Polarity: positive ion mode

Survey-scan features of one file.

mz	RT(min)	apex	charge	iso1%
157.134	2.66	2.1e1	-	-
132.103	2.66	2.0e1	-	-
203.140	2.66	8.7e1	-	-
217.107	2.67	6.0e1	-	-
186.956	2.69	2.1e1	-	-
441.153	2.71	7.3e1	-	-
233.153	2.71	2.2e1	-	-
422.159	2.71	6.1e1	-	-
202.111	2.71	5.3e1	-	-
173.129	2.73	4.4e1	-	-
290.172	2.73	3.4e1	-	-
304.181	2.73	2.2e1	-	-
281.146	2.75	4.7e1	-	-
201.127	2.75	3.5e1	-	-
158.086	2.76	2.5e1	-	-
516.238	2.77	3.3e1	-	-
405.152	2.77	2.8e1	-	-
171.027	2.77	2.0e1	-	-
219.050	2.78	6.9e1	-	-
516.226	2.78	3.2e1	1	41
422.162	2.78	2.8e1	-	-
260.162	2.79	5.6e1	-	-
322.214	2.79	4.5e1	-	-
141.959	2.79	3.9e1	-	-
111.021	2.80	2.0e1	-	-
259.044	2.85	8.6e1	-	-
132.102	2.86	3.6e1	-	-
159.029	2.86	2.5e1	-	-
189.124	2.88	4.4e1	-	-
235.144	2.90	7.9e1	-	-
247.130	2.92	2.1e1	-	-
342.216	2.93	7.7e1	-	-
243.135	2.93	7.3e1	-	-
335.112	2.94	4.3e1	-	-
135.102	2.94	4.1e1	-	-
168.063	2.94	2.7e1	-	-
128.951	2.96	3.6e1	-	-
332.225	2.97	2.9e1	-	-
235.062	2.99	2.3e1	-	-
704.191	3.01	2.5e1	-	-
146.061	3.02	3.2e1	-	-
136.061	3.04	2.0e1	-	-
113.965	3.04	5.3e1	-	-
302.211	3.05	3.1e1	-	-
253.119	3.09	5.7e1	-	-
128.950	3.10	3.0e1	-	-
229.156	3.11	7.9e1	-	-
128.952	3.13	4.0e1	-	-
157.083	3.13	2.8e1	-	-
111.021	3.14	2.5e1	-	-
186.959	3.15	2.1e1	-	-
141.959	3.18	3.1e1	-	-
146.060	3.20	7.1e1	-	-
303.141	3.20	4.4e1	-	-
190.084	3.20	3.3e1	-	-
159.094	3.20	3.0e1	-	-
209.093	3.20	2.0e1	-	-
420.143	3.22	5.2e1	-	-
443.026	3.22	2.6e1	-	-
442.028	3.22	2.1e1	-	-
411.092	3.23	7.7e1	-	-
207.065	3.23	4.4e1	-	-
295.163	3.23	4.1e1	-	-
267.137	3.24	4.9e1	-	-
599.159	3.25	4.5e1	1	36
166.087	3.25	2.8e1	-	-
743.212	3.27	3.4e1	-	-
494.170	3.29	4.3e1	-	-
727.208	3.29	3.2e1	-	-
338.088	3.31	5.7e1	1	30
259.114	3.31	2.1e1	-	-
441.101	3.32	7.9e1	-	-
171.065	3.32	5.5e1	-	-
419.118	3.32	4.6e1	-	-
513.055	3.32	2.6e1	-	-
111.020	3.33	2.4e1	-	-
209.155	3.36	5.0e1	-	-
574.252	3.36	3.0e1	-	-
605.189	3.36	2.5e1	-	-
581.151	3.37	4.3e1	-	-
916.249	3.37	2.0e1	-	-
525.238	3.39	3.3e1	-	-
599.157	3.40	7.3e1	-	-
551.921	3.41	4.8e1	3	66
141.958	3.42	2.8e1	-	-
449.166	3.44	5.9e1	-	-
186.957	3.46	2.0e1	-	-
158.962	3.47	7.1e1	-	-
693.080	3.47	2.3e1	-	-
186.961	3.47	2.3e1	-	-
279.139	3.48	5.8e1	-	-
381.122	3.48	3.0e1	-	-
583.167	3.49	6.6e1	-	-
374.227	3.51	4.4e1	-	-
259.105	3.53	4.0e1	-	-
530.258	3.53	2.1e1	-	-
334.037	3.55	8.6e1	-	-
457.111	3.55	7.1e1	-	-
594.799	3.55	5.7e1	-	-
342.174	3.55	3.4e1	-	-
162.022	3.56	2.9e1	-	-
743.198	3.57	5.9e1	-	-
293.115	3.59	3.9e1	-	-
1794.375	3.60	3.3e1	1	120
1214.209	3.61	8.2e1	-	-
607.600	3.61	6.9e1	2	119
597.143	3.61	5.0e1	-	-
635.080	3.61	4.9e1	-	-
634.056	3.61	4.9e1	-	-
724.060	3.61	3.6e1	-	-
427.154	3.62	3.9e1	-	-
141.958	3.64	2.3e1	-	-
728.203	3.65	3.5e1	-	-
727.210	3.66	8.3e1	-	-
565.150	3.66	3.8e1	-	-
489.102	3.67	3.0e1	-	-
293.117	3.68	7.1e1	-	-
718.320	3.68	2.3e1	-	-
411.193	3.69	6.3e1	-	-
452.175	3.69	5.9e1	-	-
111.019	3.69	2.6e1	-	-
147.046	3.70	3.2e1	-	-
655.190	3.70	4.3e1	-	-
243.046	3.72	8.0e1	-	-
437.199	3.72	5.9e1	-	-
186.956	3.72	2.1e1	-	-
743.203	3.73	6.9e1	-	-
130.968	3.73	4.2e1	-	-
727.215	3.75	5.7e1	-	-
128.955	3.76	3.5e1	-	-
452.167	3.78	6.6e1	-	-
451.125	3.78	4.6e1	-	-
410.178	3.78	2.3e1	-	-
141.959	3.79	2.7e1	-	-
345.219	3.79	2.2e1	-	-
680.065	3.81	5.3e1	-	-
585.296	3.81	4.1e1	-	-
565.160	3.81	3.3e1	-	-
619.112	3.81	3.1e1	-	-
318.203	3.81	3.1e1	-	-
605.134	3.81	2.5e1	-	-
675.101	3.81	3.2e1	-	-
1794.370	3.81	2.9e1	-	-
724.055	3.81	2.4e1	-	-
681.069	3.82	4.6e1	-	-
343.140	3.84	4.4e1	-	-
583.368	3.85	6.4e1	-	-
933.260	3.85	2.9e1	-	-
608.105	3.86	7.4e1	-	-
407.167	3.86	4.7e1	-	-
635.076	3.86	7.8e1	-	-
597.147	3.86	5.2e1	-	-
600.111	3.87	3.7e1	2	70
461.111	3.87	3.0e1	-	-
1201.216	3.87	2.6e1	-	-
341.141	3.88	3.6e1	-	-
1151.285	3.89	8.7e1	-	-
1147.320	3.89	5.7e1	-	-
592.117	3.89	4.3e1	1	61
565.719	3.89	4.3e1	-	-
566.532	3.90	3.7e1	-	-
529.141	3.90	3.6e1	-	-
637.139	3.90	2.3e1	-	-
723.086	3.91	4.8e1	-	-
215.074	3.91	2.6e1	-	-
1230.243	3.91	2.3e1	-	-
1175.309	3.92	6.1e1	-	-
524.158	3.92	3.5e1	-	-
486.260	3.92	2.0e1	-	-
1243.298	3.93	8.5e1	1	64
611.745	3.93	8.0e1	-	-
627.162	3.93	6.2e1	-	-
1834.485	3.93	3.0e1	-	-
754.076	3.93	2.1e1	-	-
447.096	3.94	5.8e1	-	-
666.079	3.94	4.8e1	-	-
663.072	3.94	2.6e1	-	-
447.091	3.95	4.6e1	-	-
349.141	3.95	2.2e1	-	-
787.216	3.96	6.7e1	-	-
130.967	3.96	3.0e1	-	-
640.272	3.97	6.0e1	2	97
113.966	3.97	4.5e1	-	-
186.961	3.97	2.2e1	-	-
728.213	3.97	4.5e1	-	-
177.056	3.97	3.2e1	-	-
557.251	3.99	7.5e1	-	-
141.958	4.00	2.4e1	-	-
632.633	4.01	3.2e1	-	-
610.258	4.02	4.4e1	-	-
411.196	4.03	5.0e1	-	-
357.114	4.03	8.5e1	-	-
660.800	4.03	4.4e1	-	-
141.961	4.03	2.9e1	-	-
272.113	4.04	5.7e1	-	-
416.229	4.04	3.6e1	-	-
111.020	4.04	2.6e1	-	-
451.129	4.05	7.2e1	-	-
452.228	4.06	6.7e1	-	-
589.149	4.06	2.5e1	-	-
957.137	4.07	8.5e1	-	-
1747.343	4.07	2.3e1	1	70
925.203	4.08	8.7e1	-	-
567.348	4.08	8.5e1	-	-
956.137	4.08	6.6e1	-	-
1295.204	4.08	6.2e1	-	-
926.195	4.08	4.3e1	-	-
339.513	4.08	5.8e1	-	-
304.166	4.08	4.1e1	-	-
434.019	4.09	8.5e1	-	-
1409.186	4.09	5.8e1	-	-
733.057	4.09	5.6e1	-	-
342.076	4.09	5.6e1	-	-
613.167	4.09	3.3e1	-	-
436.017	4.10	4.7e1	-	-
481.981	4.10	2.4e1	-	-
151.040	4.12	7.0e1	-	-
919.194	4.12	5.3e1	-	-
169.051	4.13	3.9e1	-	-
130.969	4.13	3.3e1	-	-
375.128	4.14	4.8e1	-	-
1035.247	4.14	4.6e1	-	-
335.141	4.14	2.5e1	-	-
883.411	4.14	2.0e1	2	75
567.987	4.15	8.1e1	-	-
618.064	4.16	7.0e1	-	-
1748.358	4.16	6.9e1	-	-
592.111	4.16	6.0e1	2	63
610.264	4.16	5.6e1	-	-
591.606	4.16	4.1e1	-	-
529.131	4.16	3.9e1	-	-
1167.247	4.16	3.5e1	1	57
956.121	4.16	2.8e1	-	-
619.078	4.17	6.3e1	-	-
1185.232	4.17	5.8e1	-	-
1746.385	4.17	5.1e1	1	151
1186.251	4.17	2.6e1	-	-
584.123	4.17	2.6e1	-	-
1717.456	4.17	2.3e1	-	-
303.144	4.18	5.6e1	-	-
664.071	4.18	5.3e1	1	56
603.118	4.19	3.9e1	-	-
330.550	4.19	2.8e1	-	-
141.960	4.20	2.6e1	-	-
593.137	4.21	3.3e1	-	-
581.157	4.21	3.1e1	-	-
612.168	4.23	3.5e1	-	-
757.219	4.24	7.7e1	1	50
128.953	4.24	3.3e1	-	-
168.067	4.25	4.4e1	-	-
169.052	4.25	3.3e1	-	-
332.114	4.26	5.1e1	-	-
151.041	4.26	2.5e1	-	-
653.083	4.27	2.3e1	-	-
449.109	4.28	6.7e1	-	-
650.096	4.28	5.3e1	-	-
1836.419	4.29	7.2e1	-	-
1837.386	4.29	7.1e1	-	-
652.112	4.29	2.0e1	-	-
651.091	4.30	5.6e1	-	-
594.151	4.30	5.4e1	-	-
529.044	4.30	2.8e1	-	-
1805.469	4.30	2.5e1	1	88
636.242	4.30	8.6e1	-	-
536.230	4.30	7.1e1	-	-
593.145	4.32	3.7e1	-	-
666.202	4.33	2.9e1	-	-
817.222	4.35	4.3e1	-	-
612.173	4.35	2.5e1	-	-
113.965	4.35	4.2e1	-	-
742.210	4.36	4.1e1	-	-
186.958	4.36	2.1e1	-	-
581.164	4.36	2.0e1	-	-
197.084	4.38	6.4e1	-	-
141.961	4.38	2.6e1	-	-
518.216	4.39	6.2e1	-	-
105.033	4.39	5.5e1	-	-
812.121	4.39	3.6e1	-	-
664.077	4.39	2.9e1	-	-
1513.378	4.40	5.5e1	-	-
755.185	4.40	4.5e1	-	-
1543.399	4.41	5.4e1	1	93
771.214	4.41	7.8e1	-	-
801.185	4.42	7.6e1	1	61
785.193	4.42	5.4e1	-	-
1250.336	4.42	3.7e1	-	-
559.060	4.42	2.5e1	-	-
1274.302	4.42	2.1e1	-	-
1464.275	4.43	5.3e1	-	-
841.132	4.43	5.0e1	-	-
1433.368	4.43	4.2e1	-	-
682.158	4.43	4.2e1	-	-
1466.297	4.43	3.0e1	-	-
648.153	4.44	6.7e1	-	-
219.101	4.44	6.2e1	-	-
872.500	4.44	3.1e1	-	-
843.123	4.44	2.4e1	-	-
737.073	4.49	7.3e1	-	-
737.409	4.49	4.6e1	-	-
593.154	4.50	6.0e1	-	-
612.160	4.50	2.5e1	-	-
514.898	4.52	3.5e1	-	-
536.227	4.52	3.5e1	-	-
682.138	4.53	5.2e1	-	-
654.150	4.53	4.3e1	-	-
715.144	4.54	5.3e1	-	-
141.959	4.54	3.7e1	-	-
455.096	4.56	4.8e1	-	-
711.172	4.56	3.0e1	-	-
564.368	4.56	2.7e1	-	-
593.174	4.57	7.9e1	-	-
496.217	4.57	8.4e1	-	-
186.957	4.59	3.2e1	-	-
316.224	4.59	2.5e1	-	-
461.765	4.60	4.2e1	2	72
141.959	4.62	2.4e1	-	-
370.248	4.63	8.3e1	-	-
163.134	4.63	4.5e1	-	-
128.952	4.63	4.5e1	-	-
582.163	4.63	4.1e1	-	-
378.098	4.63	2.6e1	-	-
348.175	4.63	4.5e1	-	-
607.163	4.63	2.8e1	-	-
233.081	4.64	7.6e1	-	-
369.117	4.64	3.5e1	-	-
312.128	4.66	8.7e1	-	-
137.060	4.66	7.4e1	-	-
611.171	4.66	4.6e1	-	-
566.256	4.66	2.8e1	-	-
597.175	4.68	2.7e1	-	-
423.125	4.68	3.5e1	-	-
344.253	4.68	2.2e1	-	-
360.213	4.68	2.1e1	-	-
545.199	4.69	6.9e1	-	-
540.247	4.69	4.8e1	-	-
332.165	4.69	3.3e1	-	-
360.150	4.70	2.9e1	-	-
577.150	4.71	8.4e1	-	-
263.092	4.71	5.4e1	-	-
851.266	4.71	2.7e1	1	45
316.048	4.71	2.1e1	-	-
557.163	4.72	6.3e1	-	-
423.134	4.72	2.6e1	-	-
565.159	4.72	2.1e1	-	-
287.059	4.74	3.8e1	-	-
626.182	4.75	2.3e1	-	-
623.238	4.78	3.4e1	-	-
141.959	4.79	3.0e1	-	-
626.299	4.79	2.4e1	-	-
111.985	4.79	2.0e1	-	-
593.220	4.80	3.2e1	-	-
579.161	4.80	2.0e1	-	-
596.173	4.81	5.6e1	-	-
463.116	4.81	3.1e1	-	-
758.019	4.83	5.6e1	3	114
207.068	4.83	3.4e1	-	-
147.046	4.84	6.1e1	-	-
854.138	4.85	6.8e1	-	-
1602.458	4.85	8.0e1	-	-
855.142	4.85	8.0e1	-	-
177.056	4.85	6.9e1	-	-
815.195	4.85	6.4e1	-	-
1625.377	4.85	5.2e1	-	-
678.095	4.85	3.0e1	-	-
839.164	4.85	2.5e1	-	-
799.671	4.85	2.5e1	-	-
1511.423	4.87	7.4e1	-	-
1564.375	4.87	6.1e1	-	-
211.133	4.87	3.8e1	-	-
799.184	4.87	3.6e1	-	-
782.679	4.87	2.6e1	-	-
433.113	4.87	2.4e1	-	-
914.131	4.88	2.2e1	-	-
797.671	4.89	4.6e1	-	-
648.090	4.89	4.2e1	-	-
809.173	4.89	3.8e1	-	-
946.294	4.90	3.0e1	-	-
547.122	4.90	2.7e1	-	-
596.169	4.91	4.1e1	-	-
851.262	4.93	7.2e1	-	-
706.296	4.93	2.3e1	-	-
717.208	4.95	8.1e1	-	-
433.082	4.95	7.0e1	-	-
712.242	4.95	2.7e1	-	-
225.079	4.96	4.5e1	-	-
607.175	4.96	2.2e1	-	-
182.192	4.98	8.7e1	-	-
355.115	4.98	6.6e1	1	39
581.160	4.98	5.2e1	-	-
495.127	4.98	4.3e1	-	-
325.105	4.98	2.8e1	-	-
557.159	4.98	2.6e1	-	-
700.192	4.99	5.3e1	-	-
596.170	5.00	4.7e1	-	-
690.217	5.00	2.8e1	-	-
534.218	5.01	2.2e1	-	-
624.281	5.01	4.4e1	-	-
594.270	5.02	8.4e1	-	-
531.160	5.02	3.0e1	-	-
546.114	5.02	2.9e1	-	-
